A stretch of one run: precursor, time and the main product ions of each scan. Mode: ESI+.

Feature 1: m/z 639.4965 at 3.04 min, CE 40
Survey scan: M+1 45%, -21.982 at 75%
216.045 100
639.496 73
300.957 30
237.280 11
205.175 10
438.739 10
234.103 10
72.877 8

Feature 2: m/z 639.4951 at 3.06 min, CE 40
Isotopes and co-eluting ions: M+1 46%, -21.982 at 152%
639.496 100
221.565 36
300.949 28
221.587 20
221.544 19
611.131 15
91.330 14
129.793 14
111.667 12

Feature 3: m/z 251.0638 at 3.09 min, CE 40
136.062 100
217.057 6
208.883 5

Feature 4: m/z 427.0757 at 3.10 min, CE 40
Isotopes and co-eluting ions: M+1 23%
261.029 100
136.062 56
218.025 53
98.975 50
110.975 44
321.050 42
170.997 40
217.999 35
219.017 33
300.969 29
427.075 28
279.039 28
201.007 28
158.997 24
189.007 21
128.986 20
182.997 18
237.028 16
117.923 14
84.882 14
189.113 14

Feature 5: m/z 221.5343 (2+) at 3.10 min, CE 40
58.066 100
213.511 14
104.107 11
160.076 7
148.076 6
74.061 4

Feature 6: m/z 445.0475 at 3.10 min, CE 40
216.805 100
279.000 70
309.012 25
236.991 15
300.952 14
317.755 13
177.151 12

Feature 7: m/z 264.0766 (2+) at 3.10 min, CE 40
122.072 100
208.884 44
226.894 28
216.790 28
72.938 28
144.048 27
221.559 22
245.051 18
190.873 17
216.834 16
173.030 16
220.883 14
174.045 14
236.878 14
55.935 14
183.051 14
232.924 13
85.029 12
207.875 12
117.667 12
84.960 12
268.067 12

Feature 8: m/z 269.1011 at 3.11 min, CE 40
136.062 100
137.066 83
110.071 4

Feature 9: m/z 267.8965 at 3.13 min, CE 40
136.061 100

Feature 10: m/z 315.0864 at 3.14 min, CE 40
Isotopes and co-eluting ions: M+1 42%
315.086 100
136.062 96
215.762 42
97.029 40
137.066 32
98.032 28
300.973 26
300.063 16
75.093 12

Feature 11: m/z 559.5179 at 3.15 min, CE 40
559.514 100
300.969 49
277.000 26
287.249 17
473.305 17
389.291 16
146.827 15

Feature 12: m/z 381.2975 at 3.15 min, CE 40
214.162 100
214.188 50
381.300 47
300.949 31
349.382 13
141.921 9
83.044 9

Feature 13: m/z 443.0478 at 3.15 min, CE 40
215.161 100
277.001 69
215.187 66
300.957 36
272.066 35
378.205 14
65.911 13

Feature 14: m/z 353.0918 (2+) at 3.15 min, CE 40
215.763 100
353.090 37
272.063 23
300.949 19
62.386 16
191.040 14
182.034 14
105.717 11
93.505 10
57.356 9
227.916 9
125.504 9
150.185 9
102.188 9
304.887 9
62.215 8
80.094 8

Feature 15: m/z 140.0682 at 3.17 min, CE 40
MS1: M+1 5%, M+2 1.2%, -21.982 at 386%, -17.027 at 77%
125.023 100
130.982 74
62.358 73
69.806 52
59.626 41

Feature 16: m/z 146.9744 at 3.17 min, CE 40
62.382 100
62.385 85
90.948 76
53.554 69
61.949 65
65.908 65

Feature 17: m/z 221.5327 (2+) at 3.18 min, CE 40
58.066 100
104.107 13
148.076 6
160.076 6
74.061 5
218.930 5

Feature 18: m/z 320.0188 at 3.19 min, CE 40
320.015 100
300.972 86
206.888 85
223.015 78
222.024 71
55.935 65
83.993 61

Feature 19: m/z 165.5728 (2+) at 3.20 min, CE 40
104.964 100
90.948 44
122.974 27
74.953 26
150.969 25
72.938 22
88.969 21
118.943 21
56.943 20
132.958 20
105.935 17
136.953 14
177.048 12
123.079 10
123.945 9
106.936 9
103.940 9
102.948 9
55.935 8
137.060 8
214.359 8
86.953 7

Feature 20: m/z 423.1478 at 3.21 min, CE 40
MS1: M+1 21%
423.147 100
300.976 21
300.935 9
202.076 5
52.995 5
179.788 5
374.807 5

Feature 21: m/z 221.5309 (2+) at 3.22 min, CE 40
58.066 100
104.107 11
160.076 6
148.076 6
217.833 5

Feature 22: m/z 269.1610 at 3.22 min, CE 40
136.062 100
137.066 82
110.072 5

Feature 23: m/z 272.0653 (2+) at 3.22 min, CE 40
215.833 100
272.066 95
191.039 70
216.892 44
202.913 39
203.884 36
200.045 36
213.923 35
300.959 35
258.902 30
182.034 28
259.873 27
183.912 25
230.907 25
55.935 23
253.883 21
158.997 20
155.029 19
263.059 19
73.029 19
257.876 18
201.008 18

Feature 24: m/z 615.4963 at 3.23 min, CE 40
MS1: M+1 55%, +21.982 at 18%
216.771 100
615.494 98
300.977 28
300.943 18
517.203 12
309.845 12
298.040 11
54.003 11

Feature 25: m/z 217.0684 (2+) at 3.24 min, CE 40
158.974 100
183.913 47
176.984 39
202.964 37
177.956 29
130.979 28
201.923 25
138.995 24
114.985 21
188.926 19
140.964 18
172.991 17
199.944 16
217.068 16
300.979 15
55.935 15
170.915 13
186.970 12
102.948 11
132.959 11
173.998 11
148.990 11

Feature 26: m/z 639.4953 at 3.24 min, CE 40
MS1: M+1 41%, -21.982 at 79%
216.193 100
639.492 76
300.949 25
101.896 13
175.013 13
210.760 12

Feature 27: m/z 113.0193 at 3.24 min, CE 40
99.004 100
62.381 82
90.674 66
71.889 63
59.217 61

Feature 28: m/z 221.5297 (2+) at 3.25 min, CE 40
58.066 100
104.107 10
148.076 7
160.076 6
74.061 4

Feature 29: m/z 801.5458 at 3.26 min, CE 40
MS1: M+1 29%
300.963 100
801.548 52
709.644 30
344.064 19
186.929 18
617.767 18
167.041 17
181.819 15

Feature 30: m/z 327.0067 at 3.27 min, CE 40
86.097 100
300.979 61
199.835 35

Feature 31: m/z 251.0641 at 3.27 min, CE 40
136.062 100
251.066 5
135.017 5
208.883 5

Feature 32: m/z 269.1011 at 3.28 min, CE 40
136.062 100
137.066 81

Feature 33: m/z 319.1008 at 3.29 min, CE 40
221.020 100
275.127 37
142.016 34
219.064 27
144.032 22
160.027 20
217.048 19
204.988 18
86.097 17
158.011 16
188.022 15
178.973 12
131.001 11
131.995 11
223.059 11
273.110 11
175.015 8
140.001 8
172.998 8
116.985 8
192.989 8
205.049 8

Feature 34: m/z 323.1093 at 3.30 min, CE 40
218.869 100
308.900 70
208.883 37
276.873 32
258.864 23
300.966 20
219.870 16
226.894 15
220.884 12
225.011 12
236.879 11
230.868 9
190.874 9
55.935 9
51.941 9
72.938 9
294.883 9
214.876 8
146.008 7
155.903 7

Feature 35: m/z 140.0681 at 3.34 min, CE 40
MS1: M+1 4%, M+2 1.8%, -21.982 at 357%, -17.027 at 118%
125.024 100
130.981 57
116.966 48

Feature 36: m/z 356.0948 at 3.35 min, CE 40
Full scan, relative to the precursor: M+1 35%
215.941 100
356.097 67
300.975 17
300.941 16
73.047 11
340.373 11
109.028 10
135.857 10
144.894 9
50.985 9

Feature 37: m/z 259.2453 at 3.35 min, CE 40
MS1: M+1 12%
245.230 100
216.007 84
59.032 78
91.058 62
183.913 51
73.047 46
77.042 45
75.027 43
202.912 42
93.037 32
55.935 30
227.938 25
61.011 20
105.073 20
188.897 16
218.868 15
72.938 14
86.096 13
230.907 13
201.923 13
119.089 11
213.922 10

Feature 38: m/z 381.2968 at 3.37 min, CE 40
381.301 100
214.789 99
214.826 39
300.965 37
50.982 21
136.169 20

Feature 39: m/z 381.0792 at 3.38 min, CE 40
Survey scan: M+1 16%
381.080 100
300.970 25
283.231 15
326.839 14

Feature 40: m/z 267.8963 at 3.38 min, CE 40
136.061 100

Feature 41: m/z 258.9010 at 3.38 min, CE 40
245.229 100
59.032 64
91.058 47
202.912 46
73.048 41
75.027 41
93.037 39
258.901 36
77.042 32
105.073 24
216.911 23
61.011 18
119.089 16
218.869 13
230.907 13
183.913 13
227.219 11
72.938 11
208.884 11
188.897 11
118.880 8
196.033 7

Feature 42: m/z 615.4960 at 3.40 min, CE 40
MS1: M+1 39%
615.495 100
218.009 76
300.968 25
123.998 14
597.001 12
286.817 11
157.976 10

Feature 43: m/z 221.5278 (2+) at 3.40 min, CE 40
58.066 100
104.107 10
160.076 7
148.076 6
217.787 5

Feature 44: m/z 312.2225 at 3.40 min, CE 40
312.223 100
300.956 92
181.050 42
55.935 30
185.884 29
81.976 28
133.991 25

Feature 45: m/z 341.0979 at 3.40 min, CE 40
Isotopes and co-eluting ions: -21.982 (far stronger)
341.100 100
300.969 27
301.847 21
57.071 17
220.761 16

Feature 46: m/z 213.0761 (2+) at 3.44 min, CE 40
181.050 100
154.063 85
183.912 69
55.935 44
201.923 39
215.979 32
213.075 26
203.938 21
171.013 18
186.936 15
185.928 14
172.993 14
130.982 14
168.925 13
144.998 13
109.065 12
231.934 10
300.971 10
167.071 10
194.941 10
198.987 9
168.974 9

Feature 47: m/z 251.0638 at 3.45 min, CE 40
136.062 100
208.883 6
251.067 5
135.016 4

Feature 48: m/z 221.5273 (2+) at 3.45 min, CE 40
58.066 100
104.107 9
148.076 7
160.075 6
74.061 5

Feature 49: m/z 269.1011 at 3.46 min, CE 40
136.062 100
137.066 80

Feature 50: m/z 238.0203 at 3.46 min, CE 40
134.993 100
183.925 97
84.960 95
135.945 90
55.935 67
192.016 62
147.064 53
79.055 52
196.920 48
185.939 43
147.990 43
153.956 41
127.886 36
130.167 34
163.983 34
192.963 33
148.004 32

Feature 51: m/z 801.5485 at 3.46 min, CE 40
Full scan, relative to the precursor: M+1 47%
214.189 100
300.948 24
801.547 23
214.164 19
137.132 9
378.886 7
338.964 7

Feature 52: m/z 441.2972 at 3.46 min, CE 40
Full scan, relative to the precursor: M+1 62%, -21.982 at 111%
441.295 100
214.179 78
300.967 28
214.142 27
214.220 21
86.097 16
338.817 15
127.029 15
142.858 13

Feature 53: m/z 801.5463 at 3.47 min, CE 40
220.874 100
220.898 68
300.975 61
801.552 52
607.329 40
443.517 39
107.065 36
193.240 32

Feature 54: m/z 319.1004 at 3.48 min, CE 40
221.019 100
275.126 41
142.016 29
219.065 26
86.097 20
160.027 19
144.032 18
223.058 18
204.988 15
188.022 14
273.115 13
131.000 12
217.049 12
158.012 10
133.003 10
178.973 9
163.002 9
131.996 9
205.049 9
192.989 9
172.999 8
140.001 8

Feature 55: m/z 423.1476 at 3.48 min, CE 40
423.147 100
300.969 5
330.965 3
270.080 3
86.120 3
266.760 2

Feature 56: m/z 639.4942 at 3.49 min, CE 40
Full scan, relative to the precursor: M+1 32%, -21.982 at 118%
639.491 100
221.558 33
221.536 24
300.980 23
300.925 16
221.580 15
474.603 14
68.770 14
80.667 13
68.665 12

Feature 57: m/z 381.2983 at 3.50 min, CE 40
381.300 100
300.966 51
86.097 28
240.149 20
325.814 19

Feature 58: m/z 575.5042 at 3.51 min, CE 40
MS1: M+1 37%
575.500 100
300.947 61
95.086 40
300.988 38
81.070 35
67.055 30
559.684 20
109.102 19
79.934 17

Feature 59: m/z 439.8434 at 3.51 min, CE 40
219.135 100
439.842 33
300.955 29
58.040 22
116.082 22
304.839 21
295.300 20
97.862 18

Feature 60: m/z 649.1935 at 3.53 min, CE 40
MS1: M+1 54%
300.960 100
649.193 77
314.066 30
469.863 29
86.100 26
50.940 25
460.075 24

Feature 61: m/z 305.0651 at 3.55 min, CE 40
174.039 100
127.039 55
218.869 35
234.990 35
300.980 33
179.035 31
305.067 23
300.939 23
55.935 20
263.908 13
160.076 13
158.082 12
158.974 11
273.885 10
84.020 9

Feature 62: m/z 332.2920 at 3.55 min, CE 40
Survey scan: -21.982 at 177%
332.295 100
139.085 45
300.981 37
208.884 34
327.654 33
107.015 32
99.928 31
86.097 30

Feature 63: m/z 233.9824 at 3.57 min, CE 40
188.022 100
131.000 80
206.033 30
143.995 29
164.957 25
186.006 18
159.990 17
177.956 13
158.011 11
155.995 11
204.017 10
55.935 10
131.995 10
117.980 9
86.097 8
142.016 8
105.980 8
149.011 8
174.990 8
84.960 7
116.984 7
163.985 7

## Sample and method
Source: Triticum aestivum
Instrument: Thermo Q Exactive HF-X Orbitrap
Sample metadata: strain: Zhengmai 7698; method: positive polarity, C18; extract: 80% methanol; material: grain; sample source: wheat grains; chromatography: Reversed phase; Thermo Hypersil GOLD C18 (100 x 2.1mm, 1.9um)
Data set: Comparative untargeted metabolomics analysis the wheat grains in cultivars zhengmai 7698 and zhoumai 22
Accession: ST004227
